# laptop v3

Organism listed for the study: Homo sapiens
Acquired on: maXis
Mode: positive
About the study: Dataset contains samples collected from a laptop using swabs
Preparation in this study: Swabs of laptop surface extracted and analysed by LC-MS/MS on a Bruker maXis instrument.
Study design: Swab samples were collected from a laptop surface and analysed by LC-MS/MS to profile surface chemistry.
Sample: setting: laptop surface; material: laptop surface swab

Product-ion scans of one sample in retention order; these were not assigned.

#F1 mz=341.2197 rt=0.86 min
55.8982 (162), 72.9415 (147), 84.9783 (130), 85.1067 (130), 99.0351 (127), 105.0340 (522), 117.0213 (130), 137.1749 (136), 146.0572 (153), 147.1069 (133), 157.0887 (147), 163.0771 (586), 166.0843 (139), 167.0759 (170), 168.1126 (147), 169.0550 (150), 169.0875 (159), 176.1158 (162), 179.1104 (153), 181.0849 (300), 182.0792 (199), 182.9738 (159), 183.0990 (999), 185.0509 (133), 199.0139 (159), 205.1563 (150), 208.0631 (144), 209.0194 (156), 209.0916 (133), 209.1171 (136), 228.0336 (141), 229.0798 (147), 283.2015 (144), 303.0815 (165), 305.0718 (159), 339.1083 (228)

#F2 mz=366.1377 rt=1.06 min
84.9286 (352), 90.8675 (254), 102.9938 (248), 167.0002 (266), 169.0080 (272), 171.0902 (341), 180.1012 (300), 181.0447 (254), 183.0986 (999), 183.1348 (272), 185.0614 (346), 185.1126 (248), 188.0710 (289), 189.0676 (254), 192.0400 (266), 199.0862 (272), 205.0447 (283), 205.1280 (277), 207.0599 (266), 209.0763 (272), 211.0903 (283), 213.0949 (318), 223.0994 (254), 224.0895 (277), 225.1011 (272), 229.0040 (260), 229.0702 (295), 247.0334 (358), 258.0518 (289), 277.0736 (254), 279.0167 (341), 319.1787 (295), 328.9761 (312), 351.0503 (502), 364.2095 (404), 366.1343 (370)

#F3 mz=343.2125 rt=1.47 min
59.9151 (58), 105.0337 (145), 113.0565 (52), 119.0933 (75), 123.0358 (58), 125.1379 (65), 133.9452 (77), 140.0710 (71), 145.1023 (62), 150.0396 (77), 153.0481 (49), 153.8289 (75), 157.0942 (64), 163.0469 (67), 163.0706 (77), 164.0891 (71), 165.0894 (64), 166.0896 (64), 170.9139 (52), 175.0460 (49), 181.0557 (52), 181.0853 (51), 182.0900 (70), 182.8905 (49), 182.9980 (58), 183.1003 (999), 184.1051 (230), 193.0449 (48), 207.0547 (61), 223.0733 (49), 225.1094 (68), 246.1504 (70), 288.1083 (52), 299.0997 (49)

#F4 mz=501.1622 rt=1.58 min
95.0780 (131), 125.0667 (125), 133.9935 (161), 150.1784 (139), 185.0994 (144), 196.1125 (128), 213.0228 (120), 214.0165 (144), 217.0790 (120), 227.0826 (120), 230.0709 (128), 235.8648 (128), 236.0511 (112), 241.1437 (120), 248.0413 (147), 251.9778 (125), 254.0400 (114), 257.1396 (136), 261.1473 (147), 273.0738 (142), 317.0755 (207), 321.8779 (112), 325.0107 (114), 338.1028 (125), 338.1650 (122), 355.1838 (120), 359.0807 (117), 366.0893 (114), 368.0623 (122), 387.1459 (128), 394.1179 (122), 418.1597 (171), 437.0738 (114), 455.2939 (152), 461.0741 (120), 501.1555 (999)

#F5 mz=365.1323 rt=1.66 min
48.9478 (69), 95.0470 (92), 106.0454 (81), 112.9635 (84), 116.9653 (81), 117.0729 (70), 137.0771 (63), 139.0327 (78), 142.0548 (72), 143.1101 (63), 151.0155 (64), 155.0051 (87), 164.0814 (64), 180.0323 (70), 181.0610 (79), 182.9442 (70), 188.0722 (121), 193.0890 (75), 204.9683 (73), 207.0574 (98), 209.0781 (69), 209.1573 (93), 223.0940 (84), 229.0937 (70), 234.0939 (79), 235.0807 (90), 249.1168 (64), 255.8467 (64), 263.0887 (84), 267.1976 (66), 289.9270 (72), 295.0861 (63), 300.0977 (76), 332.0968 (63), 363.1922 (105), 365.1359 (999)

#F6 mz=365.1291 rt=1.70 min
127.0381 (571), 130.0637 (461), 144.0837 (516), 160.8827 (428), 162.0703 (527), 167.0713 (483), 176.0525 (604), 177.0565 (450), 181.0771 (527), 182.0766 (428), 183.9678 (450), 184.0999 (549), 188.0880 (999), 189.0635 (505), 193.0201 (527), 197.2366 (417), 198.0836 (450), 202.0805 (516), 205.0885 (736), 207.0665 (483), 209.0845 (626), 231.0736 (417), 250.0936 (505), 250.9595 (472), 251.0193 (439), 251.0792 (527), 254.0846 (483), 273.0411 (582), 274.1068 (428), 279.1072 (472), 294.0419 (450), 299.1445 (472), 322.1529 (428), 346.0359 (428), 363.1717 (505), 363.2385 (450)

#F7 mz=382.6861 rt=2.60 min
116.0787 (149), 127.0895 (213), 147.1111 (206), 151.0813 (159), 155.0820 (228), 162.1435 (145), 166.0510 (211), 167.0812 (306), 173.0206 (145), 183.1520 (206), 195.0749 (264), 196.0600 (392), 199.0669 (157), 209.0793 (272), 215.1382 (984), 217.1346 (201), 221.0760 (176), 223.0898 (409), 226.1544 (171), 229.1457 (181), 233.0407 (186), 244.1642 (999), 245.1115 (162), 259.0766 (198), 260.0761 (179), 264.1314 (277), 272.1561 (162), 277.0827 (272), 281.1369 (196), 286.1765 (277), 307.1868 (157), 341.6797 (242), 342.6848 (171), 343.1157 (162), 350.6815 (149), 381.1544 (245)

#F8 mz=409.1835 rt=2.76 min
92.9742 (105), 106.0258 (103), 108.0884 (103), 110.0697 (127), 122.0626 (110), 124.0363 (114), 130.0294 (121), 136.0609 (226), 141.0726 (103), 147.0314 (118), 147.0451 (209), 148.0753 (105), 148.9913 (108), 150.0905 (108), 151.0372 (110), 155.0790 (101), 156.1034 (108), 157.0963 (103), 168.1071 (136), 177.0534 (114), 179.0328 (103), 180.1040 (105), 194.1175 (112), 196.8537 (123), 204.0749 (125), 212.1320 (243), 225.1178 (108), 259.1377 (140), 277.1863 (127), 278.1632 (222), 297.0460 (105), 320.1019 (112), 323.2202 (125), 335.2017 (125), 407.1971 (116), 409.1833 (999)

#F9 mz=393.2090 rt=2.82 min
95.0817 (68), 101.0936 (72), 103.0544 (69), 121.1022 (88), 122.0362 (79), 123.0412 (66), 129.0749 (69), 133.0323 (83), 133.0489 (90), 135.0103 (75), 148.0729 (76), 149.0763 (94), 160.9858 (79), 162.1029 (98), 169.0679 (80), 181.1222 (68), 184.0583 (75), 189.1357 (76), 190.1380 (72), 191.0928 (70), 194.1152 (68), 205.1245 (102), 206.0797 (79), 208.9471 (68), 210.0848 (68), 223.0948 (90), 225.0403 (70), 276.0916 (80), 279.1301 (75), 280.1007 (72), 305.0157 (68), 323.1666 (72), 327.7980 (76), 337.1122 (76), 391.1882 (87), 393.2087 (999)

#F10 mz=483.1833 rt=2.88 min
110.9771 (94), 137.0609 (158), 148.0706 (92), 149.0644 (94), 150.0736 (103), 153.0135 (92), 159.0992 (105), 163.0412 (96), 166.0741 (107), 169.0497 (96), 181.0510 (170), 183.0840 (102), 184.0707 (94), 191.0743 (92), 197.0696 (98), 209.0795 (163), 225.9871 (92), 226.1097 (94), 239.1038 (98), 245.0719 (109), 248.9660 (103), 249.0476 (96), 255.1114 (102), 265.0872 (125), 267.0739 (103), 267.1583 (127), 281.0931 (109), 281.1304 (105), 283.1538 (225), 283.1797 (149), 295.1135 (183), 295.1458 (105), 315.1245 (98), 453.2509 (96), 481.2638 (209), 483.1829 (999)

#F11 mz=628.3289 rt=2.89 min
127.0829 (270), 128.0920 (279), 141.1002 (224), 152.1098 (171), 155.0820 (681), 156.0763 (229), 159.0784 (182), 163.0945 (193), 169.1065 (204), 187.0684 (248), 197.1272 (199), 203.0623 (171), 214.1177 (262), 243.1327 (472), 244.1327 (212), 256.1364 (281), 265.1393 (411), 269.0860 (163), 283.1548 (364), 284.1221 (472), 285.1200 (340), 324.1543 (243), 327.1794 (171), 343.1784 (260), 351.1352 (237), 367.1553 (232), 369.1558 (163), 369.1953 (519), 369.2271 (461), 381.6681 (182), 397.2097 (201), 412.0622 (166), 415.2187 (999), 416.2249 (182), 467.1914 (221), 538.2652 (168)

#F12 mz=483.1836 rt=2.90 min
83.9257 (133), 97.0621 (140), 98.9864 (148), 135.0485 (158), 137.0596 (176), 139.0413 (153), 151.0405 (161), 155.0893 (135), 166.9235 (133), 176.0498 (133), 183.0781 (135), 197.0438 (220), 197.0689 (138), 211.1166 (133), 213.1274 (171), 225.1093 (289), 237.1004 (248), 239.0917 (217), 239.1239 (143), 253.1408 (192), 255.1221 (138), 255.1443 (192), 259.1045 (153), 263.1371 (194), 266.1390 (210), 267.1562 (156), 280.1245 (153), 281.0972 (207), 281.1341 (355), 283.1551 (498), 297.1667 (133), 298.1081 (140), 339.2337 (133), 359.2014 (146), 481.2674 (457), 483.1849 (999)
